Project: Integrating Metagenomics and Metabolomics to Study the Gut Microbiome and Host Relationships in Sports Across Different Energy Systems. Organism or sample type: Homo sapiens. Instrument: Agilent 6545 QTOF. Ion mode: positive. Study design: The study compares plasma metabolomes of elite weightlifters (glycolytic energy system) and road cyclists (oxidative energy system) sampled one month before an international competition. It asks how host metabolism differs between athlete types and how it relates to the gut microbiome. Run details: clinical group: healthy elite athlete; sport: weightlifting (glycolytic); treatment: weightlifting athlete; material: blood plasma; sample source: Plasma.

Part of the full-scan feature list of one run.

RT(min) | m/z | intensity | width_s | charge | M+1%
8.67 | 1086.179 | 4.3e4 | 9 | - | -
8.67 | 1086.055 | 3.9e4 | 8 | - | -
8.67 | 1085.930 | 3.1e4 | 8 | 2 | 106
8.67 | 1085.804 | 2.0e4 | 9 | 2 | 196
8.67 | 965.384 | 1.2e4 | 8 | 3 | 123
8.67 | 965.830 | 1.0e4 | 9 | - | -
8.67 | 882.055 | 8.7e3 | 8 | - | -
8.68 | 965.495 | 1.6e4 | 9 | 1 | 6
8.68 | 1085.678 | 8.8e3 | 9 | - | -
8.70 | 288.290 | 1.5e5 | 5 | 1 | 18
8.72 | 355.264 | 1.1e4 | 4 | - | -
8.73 | 342.264 | 1.2e4 | 4 | - | -
8.80 | 149.024 | 7.6e4 | 5 | 1 | 10
8.80 | 1087.312 | 3.3e4 | 9 | 1 | 6
8.80 | 1087.437 | 3.3e4 | 8 | 1 | 4
8.80 | 1087.062 | 2.2e4 | 9 | 2 | 98
8.80 | 1087.688 | 1.6e4 | 9 | - | -
8.80 | 1086.935 | 1.4e4 | 9 | 1 | 51
8.82 | 1087.186 | 2.8e4 | 9 | 1 | 6
8.82 | 121.028 | 1.2e4 | 5 | 1 | 11
8.82 | 1071.303 | 1.2e4 | 9 | - | -
8.82 | 1087.812 | 1.1e4 | 8 | - | -
8.83 | 1071.054 | 1.0e4 | 9 | 2 | 78
8.85 | 1071.179 | 1.2e4 | 9 | 2 | 77
8.85 | 1071.430 | 1.2e4 | 10 | - | -
8.93 | 288.291 | 8.2e5 | 4 | 1 | 21
8.93 | 106.086 | 1.8e4 | 4 | - | -
9.06 | 209.060 | 8.7e3 | 4 | 1 | 22
9.13 | 368.280 | 2.1e4 | 4 | 1 | 30
9.15 | 228.269 | 1.5e4 | 5 | 1 | 22
9.18 | 288.291 | 7.5e5 | 4 | 1 | 21
9.18 | 270.279 | 1.1e4 | 4 | - | -
9.20 | 230.248 | 4.4e4 | 5 | 1 | 20
9.23 | 344.280 | 3.0e4 | 4 | 1 | 27
9.23 | 209.118 | 2.2e4 | 4 | 1 | 15
9.23 | 244.264 | 1.1e4 | 5 | 1 | 15
9.23 | 262.254 | 9.1e3 | 4 | - | -
9.26 | 286.144 | 1.4e4 | 4 | 1 | 18
9.26 | 332.317 | 1.2e4 | 4 | - | -
9.29 | 98.984 | 4.9e4 | 7 | - | -
9.44 | 1087.316 | 1.6e4 | 7 | 1 | 17
9.44 | 1087.254 | 1.5e4 | 7 | 1 | 18
9.44 | 1087.130 | 1.5e4 | 8 | 1 | 12
9.44 | 1087.190 | 1.3e4 | 8 | 1 | 21
9.44 | 1087.378 | 1.3e4 | 8 | 1 | 14
9.44 | 1087.067 | 1.2e4 | 9 | - | -
9.44 | 1079.251 | 1.1e4 | 7 | - | -
9.44 | 1079.123 | 1.0e4 | 8 | 1 | 16
9.44 | 1023.357 | 9.8e3 | 8 | - | -
9.44 | 1023.296 | 9.2e3 | 7 | 1 | 20
9.44 | 1079.064 | 8.9e3 | 8 | - | -
9.46 | 1079.187 | 1.2e4 | 8 | 1 | 16
9.46 | 1087.005 | 1.1e4 | 9 | 2 | 92
9.46 | 1079.373 | 9.6e3 | 9 | - | -
9.46 | 268.264 | 9.5e3 | 4 | - | -
9.46 | 286.274 | 9.2e3 | 4 | - | -
9.46 | 1023.414 | 8.7e3 | 8 | - | -
9.49 | 1079.313 | 9.4e3 | 10 | - | -
9.82 | 370.296 | 2.7e4 | 4 | 1 | 17
9.87 | 329.317 | 1.0e4 | 4 | - | -
9.94 | 371.328 | 1.1e4 | 4 | - | -
9.94 | 268.264 | 9.7e3 | 7 | 1 | 18
9.95 | 415.213 | 3.5e5 | 4 | 1 | 27
9.95 | 119.086 | 1.8e5 | 4 | 1 | 9
9.95 | 437.194 | 6.4e4 | 5 | 1 | 25
9.95 | 135.081 | 5.7e4 | 4 | 1 | 9
9.95 | 453.168 | 5.1e4 | 4 | 1 | 25
9.95 | 281.139 | 3.8e4 | 4 | 1 | 13
9.95 | 107.086 | 2.6e4 | 4 | 1 | 7
9.95 | 432.239 | 1.5e4 | 4 | - | -
9.95 | 468.310 | 1.1e4 | 4 | 1 | 31
9.99 | 251.128 | 2.7e4 | 5 | 1 | 20
9.99 | 205.122 | 1.2e4 | 5 | 1 | 17
10.04 | 316.322 | 9.9e4 | 5 | 1 | 19
10.05 | 288.254 | 1.6e4 | 5 | 1 | 19
10.09 | 380.257 | 1.4e4 | 5 | 1 | 20
10.10 | 264.269 | 2.0e4 | 5 | 1 | 23
10.15 | 270.316 | 5.6e4 | 6 | 1 | 20
10.19 | 585.270 | 1.1e4 | 5 | 1 | 41
10.19 | 299.139 | 1.0e4 | 5 | 1 | 27
10.22 | 468.310 | 1.1e5 | 4 | 1 | 23
10.25 | 316.322 | 5.0e5 | 5 | 1 | 21
10.25 | 317.360 | 9.6e3 | 5 | - | -
10.38 | 494.325 | 1.1e4 | 5 | 1 | 36
10.40 | 518.325 | 2.0e4 | 4 | 1 | 35
10.43 | 374.327 | 4.8e4 | 4 | 1 | 23
10.45 | 542.325 | 3.7e4 | 4 | 1 | 33
10.47 | 149.060 | 2.0e4 | 5 | 1 | 15
10.47 | 337.105 | 1.3e4 | 5 | 1 | 15
10.47 | 105.034 | 1.0e4 | 5 | 1 | 7
10.48 | 316.322 | 3.8e5 | 4 | 1 | 23
10.50 | 512.336 | 1.4e4 | 5 | 1 | 32
10.52 | 372.311 | 1.2e4 | 4 | - | -
10.53 | 518.325 | 2.6e4 | 5 | 1 | 29
10.53 | 357.279 | 1.0e4 | 5 | 1 | 28
10.60 | 304.300 | 1.1e5 | 5 | 1 | 22
10.60 | 212.238 | 9.1e3 | 5 | 1 | 10
10.63 | 494.325 | 9.2e4 | 5 | 1 | 24
10.65 | 299.139 | 8.8e3 | 4 | 1 | 14
10.66 | 223.064 | 9.6e3 | 4 | - | -
10.66 | 482.325 | 9.3e3 | 5 | 1 | 27
10.83 | 478.294 | 1.6e4 | 4 | 1 | 15
10.83 | 337.274 | 1.3e4 | 4 | 1 | 22
10.90 | 520.341 | 8.1e5 | 4 | 1 | 30
10.90 | 184.074 | 9.8e4 | 5 | 1 | 6
10.90 | 542.322 | 5.7e4 | 4 | 1 | 27
10.90 | 521.389 | 2.3e4 | 5 | - | -
10.90 | 558.296 | 1.7e4 | 4 | 1 | 24
10.90 | 502.293 | 1.1e4 | 4 | 1 | 27
10.90 | 125.000 | 8.7e3 | 5 | - | -
10.91 | 104.107 | 8.8e3 | 6 | - | -
10.93 | 482.325 | 8.7e4 | 4 | 1 | 23
10.94 | 544.341 | 1.9e5 | 5 | 1 | 30
10.94 | 568.340 | 2.8e4 | 4 | 1 | 34
10.94 | 566.322 | 1.3e4 | 4 | 1 | 29
11.06 | 478.293 | 9.7e4 | 5 | 1 | 26
11.06 | 526.293 | 3.8e4 | 5 | 1 | 28
11.06 | 337.274 | 1.3e4 | 5 | 1 | 21
11.09 | 502.294 | 7.9e4 | 4 | 1 | 29
11.13 | 521.346 | 1.1e6 | 5 | 1 | 21
11.13 | 1039.675 | 5.7e5 | 3 | 1 | 55
11.13 | 568.341 | 1.4e5 | 4 | 1 | 32
11.13 | 542.323 | 1.1e5 | 6 | 1 | 27
11.13 | 1061.656 | 4.5e4 | 5 | 1 | 78
11.13 | 558.296 | 3.1e4 | 6 | 1 | 37
11.13 | 1092.585 | 2.2e4 | 5 | 1 | 59
11.13 | 502.329 | 1.8e4 | 4 | 1 | 30
11.13 | 1050.658 | 1.6e4 | 3 | - | -
11.13 | 619.258 | 1.2e4 | 6 | 1 | 30
11.13 | 1066.129 | 1.2e4 | 3 | - | -
11.13 | 562.309 | 9.1e3 | 6 | 1 | 39
11.13 | 792.487 | 8.8e3 | 3 | - | -
11.14 | 1063.671 | 2.0e5 | 3 | 1 | 59
11.14 | 104.107 | 7.0e4 | 6 | 1 | 5
11.14 | 184.074 | 6.1e4 | 6 | 1 | 7
11.14 | 1087.670 | 5.3e4 | 5 | 1 | 59
11.14 | 1063.156 | 1.2e4 | 4 | - | -
11.16 | 520.344 | 1.4e6 | 6 | - | -
11.16 | 544.342 | 1.0e6 | 4 | 1 | 34
11.16 | 545.392 | 3.4e4 | 3 | - | -
11.16 | 1085.655 | 1.9e4 | 4 | 1 | 78
11.18 | 566.322 | 5.0e4 | 5 | 1 | 27
11.18 | 582.296 | 1.4e4 | 5 | 1 | 33
11.26 | 448.343 | 1.3e4 | 4 | 1 | 35
11.27 | 424.343 | 1.1e5 | 4 | 1 | 26
11.32 | 298.348 | 1.9e5 | 5 | 1 | 22
11.34 | 508.340 | 9.2e3 | 6 | 1 | 28
11.39 | 496.343 | 1.4e6 | 4 | 1 | 37
11.39 | 184.074 | 2.6e5 | 4 | 1 | 5
11.39 | 518.323 | 1.1e5 | 4 | 1 | 26
11.39 | 991.674 | 8.6e4 | 4 | 1 | 56
11.39 | 497.388 | 4.6e4 | 4 | - | -
11.39 | 534.296 | 3.2e4 | 4 | 1 | 29
11.39 | 1013.656 | 2.1e4 | 4 | 1 | 61
11.39 | 125.000 | 2.1e4 | 4 | - | -
11.39 | 104.107 | 1.6e4 | 4 | - | -
11.39 | 1015.636 | 1.5e4 | 4 | 1 | 54
11.39 | 478.330 | 1.2e4 | 5 | 1 | 30
11.39 | 595.259 | 1.1e4 | 6 | - | -
11.39 | 1044.585 | 9.8e3 | 4 | 1 | 55
11.39 | 538.309 | 8.6e3 | 6 | 1 | 31
11.41 | 98.984 | 1.1e4 | 5 | - | -
11.46 | 546.357 | 4.9e4 | 4 | 1 | 32
11.49 | 431.316 | 3.2e4 | 4 | 1 | 32
11.49 | 570.356 | 3.1e4 | 4 | 1 | 38
11.52 | 388.343 | 2.2e4 | 4 | 1 | 28
11.54 | 332.332 | 1.1e4 | 6 | 1 | 30
11.59 | 454.294 | 3.1e4 | 4 | 1 | 27
11.59 | 235.170 | 1.8e4 | 5 | 1 | 17
11.62 | 249.185 | 8.8e3 | 5 | 1 | 16
11.65 | 1044.585 | 2.1e4 | 7 | 1 | 66
11.65 | 770.966 | 1.6e4 | 6 | 2 | 66
11.65 | 755.987 | 1.2e4 | 7 | 2 | 81
11.65 | 770.465 | 9.9e3 | 6 | - | -
11.67 | 991.678 | 1.4e6 | 4 | 1 | 69
11.67 | 497.347 | 1.4e6 | 6 | 1 | 25
11.67 | 496.435 | 4.3e5 | 3 | - | -
11.67 | 496.458 | 3.3e5 | 4 | - | -
11.67 | 184.074 | 1.3e5 | 6 | 1 | 7
11.67 | 402.359 | 1.2e5 | 5 | 1 | 26
11.67 | 1041.690 | 8.7e4 | 4 | 1 | 57
11.67 | 104.107 | 7.9e4 | 7 | 1 | 7
11.67 | 1013.656 | 7.2e4 | 6 | 1 | 52
11.67 | 498.389 | 3.5e4 | 6 | - | -
11.67 | 478.330 | 3.2e4 | 6 | 1 | 28
11.67 | 897.692 | 2.8e4 | 4 | 1 | 55
11.67 | 1018.130 | 2.8e4 | 4 | 2 | 148
11.67 | 523.300 | 1.3e4 | 6 | 2 | 57
11.67 | 1029.630 | 1.2e4 | 5 | 1 | 59
11.67 | 125.000 | 1.2e4 | 6 | - | -
11.67 | 524.300 | 1.2e4 | 6 | 2 | 61
11.67 | 522.798 | 1.2e4 | 6 | - | -
11.67 | 313.274 | 9.7e3 | 6 | 1 | 21
11.67 | 258.111 | 9.4e3 | 6 | - | -
11.69 | 546.357 | 1.9e5 | 5 | 1 | 30
11.69 | 1003.158 | 2.6e4 | 6 | 2 | 111
11.69 | 595.258 | 1.4e4 | 7 | 1 | 51
11.69 | 283.264 | 1.4e4 | 5 | 1 | 22
11.70 | 518.323 | 1.3e5 | 8 | 1 | 26
11.70 | 534.296 | 3.8e4 | 8 | 1 | 29
11.70 | 1015.639 | 3.6e4 | 7 | 1 | 54
11.70 | 538.309 | 9.7e3 | 8 | 1 | 32
11.70 | 1080.563 | 9.2e3 | 4 | 1 | 66
11.74 | 400.343 | 9.5e4 | 5 | 1 | 26
11.80 | 522.357 | 2.9e5 | 4 | 1 | 28
11.80 | 544.338 | 2.1e4 | 4 | 1 | 26
11.82 | 332.332 | 8.9e4 | 5 | 1 | 24
11.87 | 284.332 | 4.9e4 | 6 | 1 | 19
11.87 | 570.356 | 1.6e4 | 5 | 1 | 48
11.87 | 135.044 | 1.2e4 | 5 | 1 | 12
11.87 | 161.096 | 8.6e3 | 4 | 1 | 9
11.92 | 372.348 | 6.7e4 | 5 | 1 | 24
11.92 | 283.263 | 1.1e4 | 5 | 1 | 14
11.97 | 428.374 | 2.5e4 | 5 | 1 | 32
11.98 | 480.309 | 5.0e4 | 5 | 1 | 25
12.02 | 426.359 | 1.4e5 | 5 | 1 | 27
12.02 | 438.299 | 1.7e4 | 4 | 1 | 27
12.03 | 546.353 | 1.4e4 | 9 | 1 | 30
12.05 | 522.360 | 1.4e6 | 5 | 1 | 46
12.05 | 482.362 | 1.6e5 | 5 | 1 | 25
12.05 | 544.339 | 1.3e5 | 5 | 1 | 29
12.05 | 1043.706 | 1.3e5 | 4 | 1 | 58
12.05 | 104.107 | 5.1e4 | 5 | 1 | 5
12.05 | 560.312 | 3.7e4 | 5 | 1 | 31
12.05 | 184.074 | 3.4e4 | 5 | 1 | 8
12.05 | 1065.688 | 2.6e4 | 3 | 1 | 59
12.05 | 1067.668 | 2.0e4 | 5 | 1 | 56
12.05 | 504.345 | 1.6e4 | 5 | 1 | 35
12.05 | 1003.710 | 1.6e4 | 4 | 1 | 52
12.05 | 1096.617 | 1.2e4 | 4 | 1 | 56
12.05 | 621.275 | 1.0e4 | 5 | 1 | 33
12.10 | 480.346 | 1.4e5 | 5 | 1 | 26
12.10 | 502.327 | 9.9e3 | 4 | 1 | 29
12.20 | 398.364 | 3.0e4 | 5 | 1 | 29
12.20 | 399.251 | 1.9e4 | 4 | 1 | 19
12.23 | 233.191 | 2.1e4 | 4 | 1 | 17
12.25 | 572.371 | 1.8e4 | 4 | 1 | 32
12.27 | 510.357 | 4.5e4 | 5 | 1 | 26
12.27 | 416.374 | 2.6e4 | 5 | 1 | 21
12.38 | 326.379 | 1.1e5 | 5 | 1 | 24
12.38 | 101.060 | 1.1e4 | 5 | - | -
12.40 | 464.315 | 8.8e3 | 4 | - | -
12.41 | 508.377 | 5.7e4 | 5 | 1 | 31
12.43 | 510.357 | 1.2e5 | 5 | 1 | 27
12.45 | 223.064 | 1.1e4 | 4 | - | -
12.46 | 548.372 | 2.6e4 | 4 | 1 | 28
12.50 | 270.316 | 1.1e4 | 8 | - | -
12.55 | 223.064 | 1.8e4 | 5 | 1 | 20
12.55 | 225.043 | 1.0e4 | 5 | - | -
12.56 | 281.052 | 8.6e3 | 6 | - | -
12.58 | 243.175 | 1.4e4 | 5 | 1 | 17
12.60 | 762.558 | 1.6e4 | 6 | 1 | 43
12.61 | 383.205 | 1.2e4 | 5 | 1 | 28
12.63 | 758.571 | 3.6e5 | 5 | 1 | 45
12.63 | 149.024 | 2.6e5 | 4 | 1 | 10
12.63 | 786.602 | 1.3e5 | 5 | 1 | 44
12.63 | 121.028 | 3.5e4 | 4 | 1 | 8
12.63 | 810.601 | 3.3e4 | 5 | 1 | 44
12.63 | 794.607 | 2.6e4 | 5 | 1 | 47
12.63 | 129.018 | 2.4e4 | 4 | 1 | 8
12.63 | 185.081 | 2.0e4 | 4 | 1 | 14
12.63 | 718.533 | 2.0e4 | 5 | 1 | 41
12.63 | 703.576 | 1.3e4 | 5 | 1 | 39
12.63 | 301.142 | 1.2e4 | 4 | 1 | 19
12.63 | 766.576 | 1.1e4 | 6 | 1 | 54
12.63 | 785.648 | 1.1e4 | 6 | - | -
12.63 | 742.576 | 1.0e4 | 5 | 1 | 48
12.63 | 361.223 | 9.4e3 | 4 | 1 | 22
12.63 | 121.039 | 8.9e3 | 5 | - | -
12.63 | 732.554 | 8.8e3 | 5 | 1 | 43
12.64 | 782.572 | 4.7e5 | 5 | 1 | 46
12.64 | 760.585 | 1.5e5 | 5 | 1 | 37
12.64 | 808.587 | 5.3e4 | 5 | 1 | 53
12.64 | 768.590 | 2.1e4 | 6 | 1 | 54
12.64 | 812.616 | 1.5e4 | 6 | 1 | 48
12.64 | 756.556 | 1.4e4 | 5 | 1 | 59
12.64 | 744.591 | 1.3e4 | 5 | 1 | 50
12.64 | 184.074 | 9.4e3 | 5 | - | -
12.64 | 770.605 | 9.4e3 | 5 | 1 | 42
12.66 | 674.506 | 2.2e4 | 6 | 1 | 41
12.69 | 416.374 | 4.3e4 | 5 | 1 | 28
12.69 | 630.480 | 2.7e4 | 5 | 1 | 33
12.73 | 586.454 | 3.0e4 | 5 | 1 | 35
12.76 | 542.427 | 2.6e4 | 5 | 1 | 31
12.79 | 498.401 | 2.6e4 | 6 | 1 | 26
12.81 | 339.196 | 1.4e4 | 4 | - | -
12.83 | 430.391 | 6.5e5 | 5 | 1 | 27
12.83 | 311.295 | 4.6e4 | 5 | 1 | 22
12.83 | 454.375 | 1.9e4 | 6 | 1 | 29
12.83 | 431.432 | 1.6e4 | 5 | - | -
12.83 | 410.348 | 1.0e4 | 6 | 1 | 25
12.83 | 393.322 | 9.3e3 | 6 | 1 | 32
12.84 | 349.296 | 1.2e4 | 5 | 1 | 25
12.88 | 428.374 | 4.1e4 | 5 | 1 | 32
12.88 | 854.584 | 1.0e4 | 8 | 1 | 48
12.91 | 810.559 | 2.2e4 | 7 | 1 | 42
12.93 | 524.373 | 7.5e5 | 5 | 1 | 29
12.93 | 184.073 | 7.1e4 | 5 | 1 | 7
12.93 | 546.354 | 6.2e4 | 5 | 1 | 31
12.93 | 360.363 | 2.9e4 | 6 | 1 | 32
12.93 | 562.328 | 1.1e4 | 5 | 1 | 34
12.94 | 766.532 | 3.0e4 | 7 | 1 | 42
12.97 | 722.506 | 3.6e4 | 7 | 1 | 43
13.02 | 678.480 | 4.3e4 | 7 | 1 | 35
13.06 | 634.453 | 4.2e4 | 8 | 1 | 36
13.06 | 312.363 | 1.0e4 | 6 | 1 | 22
13.07 | 400.379 | 9.8e4 | 5 | 1 | 26
13.09 | 590.427 | 3.7e4 | 8 | 1 | 36
13.12 | 482.325 | 5.9e4 | 5 | 1 | 26
13.12 | 547.403 | 1.1e4 | 12 | - | -
13.17 | 502.375 | 2.1e4 | 6 | 1 | 31
13.19 | 458.348 | 9.1e3 | 9 | 1 | 39
13.21 | 546.400 | 3.3e4 | 14 | - | -
13.22 | 524.379 | 1.5e6 | 6 | - | -
13.22 | 525.377 | 1.1e6 | 5 | 1 | 21
13.22 | 1047.738 | 5.8e5 | 4 | 1 | 56
13.22 | 546.354 | 2.1e5 | 7 | 1 | 28
13.22 | 1069.719 | 7.2e4 | 5 | 1 | 58
13.22 | 104.107 | 5.1e4 | 6 | 1 | 6
13.22 | 562.328 | 4.9e4 | 7 | 1 | 27
13.22 | 184.074 | 4.8e4 | 6 | 1 | 7
13.22 | 506.362 | 1.6e4 | 5 | 1 | 30
13.22 | 1058.720 | 1.5e4 | 4 | 2 | 132
13.22 | 552.331 | 1.1e4 | 5 | 2 | 67
13.22 | 1074.696 | 1.0e4 | 3 | - | -
13.27 | 646.279 | 8.8e3 | 9 | 1 | 51
13.29 | 257.190 | 2.1e4 | 6 | 1 | 17
13.42 | 444.405 | 1.6e4 | 5 | 1 | 34
13.52 | 185.118 | 4.5e4 | 5 | 1 | 13
13.52 | 139.112 | 3.1e4 | 5 | 1 | 10
13.52 | 550.388 | 2.1e4 | 5 | 1 | 37
13.52 | 121.101 | 1.7e4 | 5 | 1 | 10
13.52 | 309.204 | 1.2e4 | 11 | 1 | 16
13.57 | 505.351 | 1.1e4 | 4 | 1 | 43
13.60 | 111.117 | 2.9e4 | 5 | - | -
13.60 | 466.330 | 1.5e4 | 5 | 1 | 33
13.60 | 600.469 | 1.2e4 | 5 | 1 | 28
13.60 | 69.070 | 1.2e4 | 6 | - | -
13.65 | 556.443 | 1.4e4 | 4 | 1 | 32
13.68 | 510.393 | 2.4e4 | 6 | 1 | 33
13.68 | 512.416 | 1.7e4 | 5 | 1 | 29
13.70 | 508.377 | 1.9e4 | 6 | 1 | 30
13.70 | 521.421 | 1.5e4 | 5 | 1 | 35
13.73 | 468.390 | 1.4e4 | 5 | 1 | 28
13.75 | 336.327 | 1.3e4 | 7 | 1 | 33
13.77 | 619.492 | 9.7e3 | 24 | - | -
13.78 | 363.311 | 9.4e3 | 5 | 1 | 26
13.88 | 485.291 | 1.5e4 | 5 | 1 | 36
13.90 | 300.291 | 8.6e3 | 5 | - | -
13.98 | 804.553 | 2.5e4 | 49 | - | -
13.98 | 75.946 | 1.1e4 | 186 | - | -
14.05 | 538.388 | 9.6e3 | 6 | 1 | 35
14.06 | 485.293 | 1.3e6 | 4 | 1 | 40
14.06 | 133.102 | 3.5e5 | 4 | 1 | 11
14.06 | 507.273 | 3.3e5 | 6 | 1 | 30
14.06 | 502.318 | 2.9e5 | 4 | 1 | 30
14.06 | 523.247 | 2.2e5 | 6 | 1 | 32
14.06 | 189.113 | 2.0e5 | 4 | 1 | 10
14.06 | 986.601 | 1.7e5 | 4 | 1 | 60
14.06 | 337.202 | 1.6e5 | 4 | 1 | 19
14.06 | 149.097 | 1.5e5 | 4 | 1 | 12
14.06 | 171.102 | 1.3e5 | 4 | 1 | 10
14.06 | 991.556 | 1.0e5 | 4 | 1 | 65
14.06 | 127.076 | 4.7e4 | 4 | 1 | 9
14.06 | 153.091 | 4.0e4 | 4 | - | -
14.06 | 1007.529 | 3.9e4 | 4 | 1 | 63
14.06 | 530.349 | 3.5e4 | 6 | 1 | 39
14.06 | 104.062 | 3.5e4 | 4 | - | -
14.06 | 111.081 | 2.7e4 | 4 | 1 | 7
14.06 | 351.181 | 2.5e4 | 4 | 1 | 22
14.06 | 319.191 | 2.2e4 | 4 | 1 | 24
14.06 | 516.333 | 2.2e4 | 6 | 1 | 31
14.06 | 85.065 | 1.9e4 | 4 | - | -
14.06 | 105.070 | 1.7e4 | 6 | - | -
14.06 | 467.281 | 1.6e4 | 5 | 1 | 34
14.06 | 340.395 | 1.6e4 | 6 | 1 | 23
14.06 | 147.081 | 1.4e4 | 4 | - | -
14.06 | 118.086 | 1.3e4 | 68 | - | -
14.06 | 586.375 | 1.2e4 | 4 | 1 | 45
14.06 | 103.055 | 1.2e4 | 4 | - | -
14.06 | 125.096 | 1.1e4 | 4 | - | -
14.06 | 129.091 | 8.6e3 | 4 | - | -
14.08 | 486.336 | 3.3e4 | 6 | 1 | 27
14.11 | 223.064 | 1.2e4 | 4 | - | -
14.13 | 507.367 | 1.4e4 | 3 | 1 | 27
14.15 | 481.351 | 1.3e4 | 4 | 1 | 21
14.20 | 389.342 | 1.2e4 | 4 | - | -
14.20 | 407.352 | 1.0e4 | 5 | 1 | 34
14.21 | 223.064 | 1.5e4 | 5 | - | -
14.23 | 352.322 | 1.4e4 | 7 | 1 | 26
14.23 | 279.232 | 8.9e3 | 5 | - | -
14.28 | 98.961 | 1.5e4 | 147 | - | -
14.29 | 507.367 | 1.0e4 | 6 | 1 | 39
14.31 | 427.304 | 1.4e4 | 5 | 1 | 26
14.44 | 149.023 | 8.3e4 | 5 | 1 | 8
14.44 | 398.233 | 7.5e4 | 5 | 1 | 29
14.44 | 420.215 | 1.5e4 | 4 | - | -
14.51 | 509.382 | 1.9e4 | 4 | 1 | 32
14.53 | 256.264 | 1.5e4 | 4 | - | -
14.64 | 572.454 | 1.2e4 | 5 | 1 | 50
